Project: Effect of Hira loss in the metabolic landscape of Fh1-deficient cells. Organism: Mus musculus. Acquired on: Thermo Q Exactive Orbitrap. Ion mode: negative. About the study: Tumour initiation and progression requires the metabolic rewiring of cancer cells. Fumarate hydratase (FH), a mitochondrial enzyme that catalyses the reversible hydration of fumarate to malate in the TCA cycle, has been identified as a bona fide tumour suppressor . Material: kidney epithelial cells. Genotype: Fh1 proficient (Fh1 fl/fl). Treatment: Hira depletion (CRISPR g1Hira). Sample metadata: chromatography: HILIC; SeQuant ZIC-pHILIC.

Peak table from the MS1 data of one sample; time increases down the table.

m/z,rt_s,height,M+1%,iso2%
75.008,111,1.0e6,-,-
190.072,111,8.0e5,7,-
189.034,111,3.0e5,-,-
164.036,111,2.8e5,-,-
198.861,111,1.3e5,-,-
107.934,111,1.1e5,-,-
127.051,111,1.1e5,-,-
93.001,111,9.4e4,-,-
118.051,112,6.2e5,-,-
213.056,112,5.6e5,-,-
259.131,112,1.8e5,-,-
140.920,112,1.1e5,-,-
167.054,112,1.1e5,-,-
166.062,112,1.0e5,-,-
140.036,112,9.7e4,-,-
120.046,112,8.6e4,-,-
169.850,113,1.6e5,-,-
357.048,115,1.1e6,13,-
160.062,115,1.1e6,8,-
196.864,115,1.3e5,-,-
217.083,117,2.7e5,-,-
154.064,117,2.3e5,-,-
155.072,118,2.0e5,-,-
355.099,118,1.4e5,-,-
154.948,119,3.2e5,-,-
206.047,119,2.9e5,-,-
173.958,119,2.4e5,-,-
174.955,119,1.2e5,-,-
232.925,120,2.0e5,-,-
290.030,120,1.0e5,-,-
79.956,120,8.7e4,-,-
80.965,124,2.1e5,-,-
219.187,124,9.7e4,-,-
187.073,126,9.5e4,-,-
103.999,127,7.5e5,-,-
254.883,127,1.1e5,-,-
235.954,128,2.1e5,-,-
75.006,130,4.4e5,-,-
108.996,131,2.9e5,-,-
125.901,132,9.1e4,-,-
252.885,133,1.1e5,-,-
87.045,134,8.8e5,-,-
103.999,134,8.2e5,-,-
75.026,134,1.6e5,-,-
77.013,135,5.1e5,-,-
74.992,135,1.3e5,-,-
98.949,137,3.3e5,-,-
75.011,137,2.0e5,-,-
194.906,138,4.8e5,-,-
172.992,138,3.1e5,-,-
219.164,143,1.0e5,-,-
297.244,145,9.3e4,-,-
185.155,146,1.8e5,-,-
133.066,146,1.4e5,-,-
108.022,146,1.0e5,-,-
281.249,147,6.5e5,20,-
141.067,147,2.5e5,-,-
227.202,147,2.2e5,-,-
86.000,147,2.0e5,-,-
105.990,147,1.8e5,-,-
164.083,147,1.8e5,-,-
235.122,147,1.0e5,-,-
194.083,147,9.6e4,-,-
219.187,147,9.6e4,-,-
279.234,147,9.2e4,-,-
269.249,147,8.9e4,-,-
130.096,147,8.9e4,-,-
95.025,147,8.8e4,-,-
293.177,148,8.4e5,19,-
283.265,148,5.2e5,19,-
444.200,148,4.9e5,26,-
189.132,148,2.2e5,-,-
125.900,148,1.4e5,-,-
211.134,148,1.2e5,-,-
143.916,148,9.0e4,-,-
135.971,150,8.8e5,-,-
328.156,150,3.2e5,-,-
261.114,150,1.6e5,-,-
134.865,150,1.0e5,-,-
224.763,150,9.3e4,-,-
138.020,151,1.0e6,-,-
116.929,151,5.8e5,-,-
239.093,151,3.9e5,14,-
171.103,151,3.3e5,-,-
763.562,151,2.7e5,37,-
137.025,151,1.7e5,-,-
461.161,151,1.7e5,-,-
317.140,151,1.6e5,-,-
273.077,151,1.5e5,-,-
262.145,151,1.5e5,-,-
449.179,151,1.4e5,-,-
210.114,151,1.4e5,-,-
418.188,151,1.3e5,28,-
250.037,151,1.3e5,-,-
177.092,151,1.2e5,-,-
314.141,151,1.1e5,-,-
356.172,151,1.1e5,-,-
761.547,151,1.0e5,-,-
848.599,151,9.9e4,-,-
297.154,151,9.8e4,-,-
424.210,151,9.5e4,-,-
163.040,151,9.5e4,-,-
166.062,151,9.1e4,-,-
361.261,151,9.1e4,-,-
117.929,151,8.7e4,-,-
381.204,152,8.4e5,21,-
386.183,152,6.3e5,-,-
584.359,152,6.2e5,33,-
114.936,152,6.0e5,-,-
269.104,152,5.9e5,-,-
152.072,152,5.2e5,-,-
210.077,152,3.3e5,-,-
480.311,152,2.6e5,-,-
116.935,152,2.5e5,-,-
194.119,152,2.5e5,-,-
311.169,152,2.4e5,-,-
342.135,152,2.4e5,26,-
325.157,152,2.2e5,33,-
806.592,152,2.0e5,43,-
325.185,152,1.9e5,-,-
198.955,152,1.8e5,-,-
240.144,152,1.7e5,27,-
275.093,152,1.6e5,-,-
307.167,152,1.6e5,-,-
132.868,152,1.5e5,-,-
267.110,152,1.5e5,-,-
300.120,152,1.3e5,-,-
176.817,152,1.1e5,-,-
222.765,152,9.8e4,-,-
794.551,152,9.5e4,-,-
339.201,152,9.2e4,-,-
556.327,153,1.1e6,-,-
225.077,153,8.4e5,-,-
227.093,153,8.2e5,-,-
110.025,153,6.8e5,-,-
254.104,153,4.4e5,-,-
73.029,153,4.1e5,-,-
193.051,153,3.9e5,-,-
252.136,153,3.3e5,-,-
436.284,153,2.3e5,-,-
130.931,153,2.1e5,-,-
197.082,153,2.0e5,-,-
270.099,153,1.5e5,-,-
385.151,153,1.5e5,-,-
164.036,153,1.4e5,-,-
223.109,153,1.4e5,-,-
247.138,153,1.3e5,-,-
161.082,153,1.3e5,-,-
93.009,153,1.2e5,-,-
256.087,153,1.2e5,-,-
211.098,153,1.1e5,-,-
181.088,153,1.1e5,-,-
148.041,153,1.1e5,-,-
298.130,153,9.9e4,-,-
394.171,154,1.1e6,-,-
213.078,154,1.1e6,-,-
226.109,154,1.0e6,-,-
117.056,154,9.1e5,-,-
173.046,154,9.1e5,-,-
123.902,154,7.4e5,-,-
564.138,154,7.2e5,-,-
211.062,154,7.2e5,-,-
153.072,154,7.1e5,-,-
185.046,154,6.9e5,-,-
224.093,154,6.7e5,-,-
220.065,154,6.0e5,-,-
106.041,154,5.8e5,-,-
170.082,154,5.8e5,-,-
621.305,154,5.4e5,-,-
123.057,154,5.3e5,-,-
172.098,154,4.8e5,-,-
243.088,154,4.6e5,-,-
236.093,154,4.4e5,-,-
114.020,154,4.3e5,-,-
134.036,154,4.0e5,-,-
157.087,154,3.8e5,-,-
99.057,154,3.7e5,-,-
260.130,154,3.7e5,-,-
215.093,154,3.5e5,-,-
131.072,154,3.5e5,-,-
143.072,154,3.3e5,-,-
158.083,154,3.3e5,-,-
113.061,154,3.2e5,-,-
125.036,154,3.1e5,-,-
127.040,154,3.1e5,-,-
79.956,154,3.0e5,-,-
205.051,154,2.9e5,-,-
109.041,154,2.8e5,-,-
151.040,154,2.3e5,-,-
107.036,154,1.8e5,-,-
317.125,154,1.7e5,-,-
187.098,154,1.5e5,-,-
111.045,154,1.5e5,-,-
181.071,154,1.4e5,-,-
132.057,154,1.4e5,-,-
200.093,154,1.4e5,-,-
198.078,154,1.2e5,-,-
154.051,154,1.2e5,-,-
344.151,154,1.2e5,-,-
85.029,155,7.5e5,-,-
177.023,155,6.1e5,-,-
156.067,155,5.1e5,-,-
187.061,155,4.1e5,-,-
217.120,155,4.1e5,-,-
125.900,155,2.4e5,-,-
252.088,155,1.6e5,-,-
436.165,155,1.5e5,-,-
99.045,155,1.4e5,-,-
107.934,155,1.4e5,-,-
504.193,155,1.3e5,-,-
352.157,157,6.6e5,-,-
357.049,157,4.6e5,-,-
136.041,157,2.0e5,-,-
258.146,157,1.6e5,-,-
378.242,157,1.2e5,-,-
267.124,157,1.0e5,-,-
133.992,158,5.3e5,-,-
105.936,158,2.4e5,-,-
191.083,158,2.2e5,-,-
138.056,158,1.8e5,-,-
137.036,158,1.6e5,-,-
145.014,158,1.2e5,-,-
150.056,159,8.6e5,-,-
344.131,159,3.4e5,-,-
379.155,159,1.8e5,-,-
350.018,159,1.6e5,-,-
167.852,159,1.5e5,-,-
194.046,159,1.5e5,-,-
158.046,159,1.4e5,-,-
426.287,159,1.3e5,-,-
338.173,159,1.2e5,-,-
201.088,160,3.1e5,-,-
169.850,160,2.1e5,-,-
297.110,160,2.1e5,-,-
162.023,160,1.8e5,-,-
103.040,160,1.6e5,-,-
167.054,160,9.5e4,-,-
267.092,160,9.2e4,-,-
125.900,161,1.3e5,-,-
110.072,162,9.2e4,-,-
290.064,164,1.7e5,-,-
118.051,164,1.6e5,-,-
204.067,165,4.4e5,19,-
112.041,165,2.2e5,-,-
356.111,165,1.1e5,-,-
139.052,165,1.1e5,-,-
103.999,166,8.6e5,-,-
255.089,166,2.8e5,-,-
377.143,166,2.6e5,-,-
343.064,166,1.5e5,-,-
154.948,166,1.4e5,-,-
355.099,166,1.2e5,-,-
232.925,166,1.0e5,-,-
166.062,166,9.0e4,-,-
172.958,167,9.3e5,-,-
219.187,167,8.7e4,-,-
186.041,168,2.0e5,-,-
252.088,168,1.4e5,-,-
128.942,169,2.1e5,-,-
236.060,169,1.1e5,-,-
125.900,171,1.5e5,-,-
88.040,172,2.7e5,-,-
111.020,173,9.2e5,-,-
189.034,173,6.0e5,7,-
457.221,173,1.4e5,-,-
356.103,173,1.1e5,-,-
254.081,173,9.3e4,-,-
179.035,174,8.8e5,11,-
298.030,174,6.6e5,8,99
322.078,174,4.7e5,13,-
429.192,174,2.1e5,-,-
107.050,174,2.0e5,-,-
318.029,174,1.6e5,-,-
408.146,174,1.5e5,-,-
155.047,174,1.4e5,-,-
321.081,174,1.2e5,-,-
79.956,174,1.0e5,-,-
470.047,174,9.3e4,-,-
139.007,175,1.2e6,-,-
103.999,175,8.8e5,-,-
392.070,175,8.6e5,15,7
132.013,175,3.4e5,-,-
400.055,175,2.7e5,23,-
146.083,175,2.1e5,-,-
128.030,175,1.8e5,-,-
358.119,175,1.6e5,-,-
445.202,175,1.4e5,-,-
456.236,175,1.1e5,-,-
251.068,175,9.8e4,-,-
244.100,175,8.8e4,-,-
277.018,176,5.1e5,13,-
88.040,176,3.8e5,-,-
86.025,176,1.5e5,-,-
167.054,176,1.0e5,-,-
219.101,176,9.7e4,-,-
83.025,178,9.9e4,-,-
175.062,179,1.6e5,-,-
130.051,180,1.3e6,6,-
155.002,180,2.0e5,-,-
249.063,180,1.3e5,-,-
125.900,180,1.2e5,-,-
330.087,180,9.3e4,-,-
144.030,181,2.6e5,-,-
180.034,181,2.5e5,-,-
180.042,182,1.5e5,-,-
147.066,182,9.9e4,-,-
112.972,182,9.2e4,-,-
128.030,184,3.2e5,-,-
103.999,186,9.5e5,-,-
196.073,186,4.7e5,-,-
128.027,186,9.4e4,-,-
93.035,187,1.2e6,-,-
146.046,187,8.0e5,-,-
144.067,187,3.3e5,-,-
134.048,188,1.8e5,-,-
339.984,188,1.3e5,-,-
79.956,188,1.1e5,-,-
216.088,189,2.9e5,-,-
203.104,189,2.3e5,-,-
128.074,189,9.3e4,-,-
142.051,190,2.3e5,-,-
125.900,190,1.4e5,-,-
202.073,190,1.1e5,-,-
167.054,190,9.2e4,-,-
112.052,191,6.4e5,-,-
194.046,191,1.6e5,-,-
103.040,191,1.5e5,-,-
317.080,193,2.0e5,-,-
190.037,193,1.9e5,-,-
93.035,195,1.1e6,-,-
196.029,195,1.5e5,-,-
84.951,196,5.0e5,-,-
279.060,197,3.8e5,-,-
256.920,197,1.7e5,-,-
150.023,197,1.3e5,-,-
80.012,197,9.8e4,-,-
258.080,200,1.2e5,-,-
199.134,200,9.0e4,-,-
279.069,201,1.6e5,-,-
127.997,201,1.0e5,-,-
93.035,202,1.1e6,-,-
147.045,202,3.5e5,-,-
312.973,202,1.0e5,-,-
180.067,202,9.8e4,-,-
264.743,203,1.5e5,-,-
313.932,203,1.3e5,-,-
211.009,203,1.2e5,-,-
140.036,203,8.8e4,-,-
379.979,204,2.6e5,-,-
303.998,204,2.0e5,-,-
244.064,204,1.7e5,-,-
167.054,204,1.2e5,-,-
269.980,205,2.7e5,-,-
220.793,205,2.0e5,-,-
366.964,205,1.6e5,-,-
252.885,205,1.6e5,-,-
217.053,205,1.4e5,-,-
203.057,205,1.3e5,-,-
245.067,205,1.0e5,-,-
196.098,205,9.4e4,-,-
327.109,205,9.3e4,-,-
270.976,207,8.3e5,-,-
303.001,207,3.2e5,25,-
115.021,207,2.8e5,-,-
296.114,207,2.4e5,-,-
342.135,207,2.4e5,36,-
254.883,207,1.9e5,-,-
353.116,207,1.5e5,-,-
170.102,207,1.4e5,-,-
348.954,207,1.2e5,-,-
280.079,207,1.2e5,-,-
479.222,207,1.1e5,-,-
322.041,207,1.1e5,-,-
308.058,207,9.7e4,-,-
288.987,208,7.8e5,-,-
222.045,208,6.7e5,-,-
328.156,208,2.8e5,-,-
192.998,208,2.8e5,-,-
235.073,208,2.3e5,-,-
343.064,208,2.3e5,-,-
287.990,208,2.1e5,-,-
125.900,208,2.0e5,-,-
461.161,208,2.0e5,-,-
204.065,208,1.9e5,-,-
194.119,208,1.8e5,-,-
208.935,208,1.6e5,-,-
325.185,208,1.6e5,-,-
275.093,208,1.5e5,-,-
449.179,208,1.4e5,-,-
416.015,208,1.4e5,-,-
358.078,208,1.4e5,-,-
210.077,208,1.3e5,-,-
189.077,208,1.3e5,-,-
192.067,208,1.3e5,-,-
176.844,208,1.2e5,-,-
244.119,208,1.2e5,-,-
219.099,208,1.1e5,-,-
259.130,208,1.1e5,-,-
132.868,208,1.1e5,-,-
192.002,208,1.1e5,-,-
